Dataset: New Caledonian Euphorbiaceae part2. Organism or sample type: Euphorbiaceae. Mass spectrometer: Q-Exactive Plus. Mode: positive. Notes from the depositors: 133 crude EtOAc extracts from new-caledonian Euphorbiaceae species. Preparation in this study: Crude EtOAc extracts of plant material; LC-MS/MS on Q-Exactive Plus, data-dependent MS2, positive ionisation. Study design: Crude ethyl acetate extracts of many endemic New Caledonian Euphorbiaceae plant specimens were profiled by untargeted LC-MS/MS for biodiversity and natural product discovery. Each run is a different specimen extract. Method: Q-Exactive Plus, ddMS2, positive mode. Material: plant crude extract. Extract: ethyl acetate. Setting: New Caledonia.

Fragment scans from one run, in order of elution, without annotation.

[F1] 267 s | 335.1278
199.0753 = 89
245.0961 = 18
246.1035 = 28
261.0904 = 7
262.0987 = 20
272.0829 = 15
273.0908 = 36
274.0984 = 40
275.1041 = 6
277.1220 = 79
278.1257 = 7
288.0779 = 20
289.0855 = 22
290.0933 = 28
303.1013 = 55
304.1089 = 100
305.0807 = 6
305.1161 = 70
306.1204 = 6
320.1042 = 27
333.1126 = 7
335.1276 = 82

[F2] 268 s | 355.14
103.0546 = 7
131.0493 = 100
132.0526 = 78
135.0441 = 24
136.0473 = 15
151.0754 = 59
152.0787 = 47
161.0597 = 60
162.0630 = 55
192.0779 = 10
193.0834 = 14
194.0894 = 9
199.0754 = 9
200.0788 = 14
275.1015 = 7
278.1255 = 16
304.1052 = 17
305.1123 = 31
306.1193 = 24
321.1075 = 7
336.1310 = 33
337.1338 = 9

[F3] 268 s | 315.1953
93.0704 = 13
95.0860 = 16
105.0703 = 13
107.0856 = 16
109.1014 = 21
119.0856 = 18
121.1012 = 15
123.0807 = 13
125.0962 = 18
131.0856 = 64
133.1012 = 71
145.1008 = 13
175.0754 = 100
203.1067 = 94
211.1483 = 12
227.1792 = 23
251.1788 = 14
269.1533 = 19
269.1895 = 27
271.1693 = 17
297.1849 = 35
315.1952 = 51

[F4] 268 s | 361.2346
114.0915 = 2
343.2242 = 100
344.2269 = 10
361.2349 = 45

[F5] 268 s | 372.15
103.0545 = 1
123.0443 = 1
131.0492 = 20
132.0524 = 3
135.0441 = 18
136.0471 = 2
149.0235 = 2
149.0596 = 1
151.0753 = 100
152.0786 = 14
161.0596 = 10
162.0637 = 2
165.0906 = 2
192.0785 = 2
199.0756 = 2
203.1069 = 1
231.1012 = 1
277.1220 = 2
303.1006 = 2
304.1086 = 3
305.1158 = 3
335.1275 = 2

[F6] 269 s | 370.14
103.0546 = 1
123.0444 = 1
131.0493 = 18
135.0441 = 16
136.0519 = 2
149.0234 = 2
149.0596 = 1
151.0754 = 100
161.0597 = 12
162.0674 = 1
165.0910 = 2
189.0909 = 3
192.0778 = 1
193.0860 = 1
199.0754 = 2
203.1066 = 1
231.1013 = 2
277.1220 = 2
303.1021 = 1
304.1093 = 3
305.1170 = 2
335.1277 = 2

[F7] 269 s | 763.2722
63.9612 = 19
63.9650 = 58
63.9677 = 9
151.0759 = 10
393.1317 = 100
464.3344 = 6
504.1327 = 5
756.7075 = 6

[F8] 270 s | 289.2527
69.0706 = 45
81.0705 = 44
83.0862 = 31
95.0860 = 59
107.0859 = 63
109.1015 = 63
111.0808 = 26
119.0859 = 38
121.1014 = 54
123.1172 = 31
133.1014 = 24
135.1170 = 33
147.1170 = 62
159.1174 = 26
161.1325 = 79
175.1481 = 26
179.1433 = 50
187.1480 = 24
201.1638 = 24
215.1797 = 23
271.2419 = 32
289.2525 = 100

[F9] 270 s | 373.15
131.0493 = 20
132.0526 = 16
135.0442 = 18
136.0473 = 10
149.0236 = 3
151.0755 = 100
152.0788 = 77
153.0807 = 10
161.0598 = 11
162.0630 = 10
166.0943 = 2
200.0783 = 3
267.1741 = 3
278.1260 = 3
285.1850 = 6
304.1058 = 2
305.1130 = 4
306.1194 = 4
327.1954 = 26
328.1989 = 2
336.1314 = 3
343.0804 = 2

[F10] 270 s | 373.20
131.0493 = 7
132.0526 = 5
135.0443 = 6
136.0474 = 3
151.0755 = 33
152.0789 = 25
153.0808 = 6
161.0600 = 3
162.0632 = 4
171.1174 = 1
203.1068 = 2
225.1627 = 1
239.1793 = 3
249.1642 = 2
267.1745 = 9
285.1850 = 22
286.1887 = 2
305.1107 = 1
327.1956 = 100
328.1989 = 9
343.0812 = 2
373.2012 = 3

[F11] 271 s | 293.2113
55.0551 = 17
67.0550 = 31
69.0706 = 23
71.0863 = 65
79.0549 = 26
81.0705 = 30
83.0862 = 26
91.0549 = 18
93.0704 = 31
95.0496 = 33
95.0861 = 31
99.0810 = 27
105.0703 = 17
107.0496 = 24
107.0859 = 18
119.0858 = 17
133.1015 = 21
151.1120 = 100
159.1168 = 16
161.0964 = 29
163.1120 = 39
177.1274 = 43

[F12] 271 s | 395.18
57.0708 = 2
67.0550 = 2
69.0706 = 2
81.0704 = 3
83.0108 = 2
93.0703 = 2
95.0859 = 4
98.0970 = 100
105.0697 = 2
109.1015 = 3
119.0857 = 2
121.1015 = 2
133.1013 = 3
135.1170 = 2
147.1170 = 2
182.1541 = 15
195.0996 = 37
311.1176 = 54
335.2198 = 19
351.1933 = 52
352.1971 = 2
395.1815 = 22
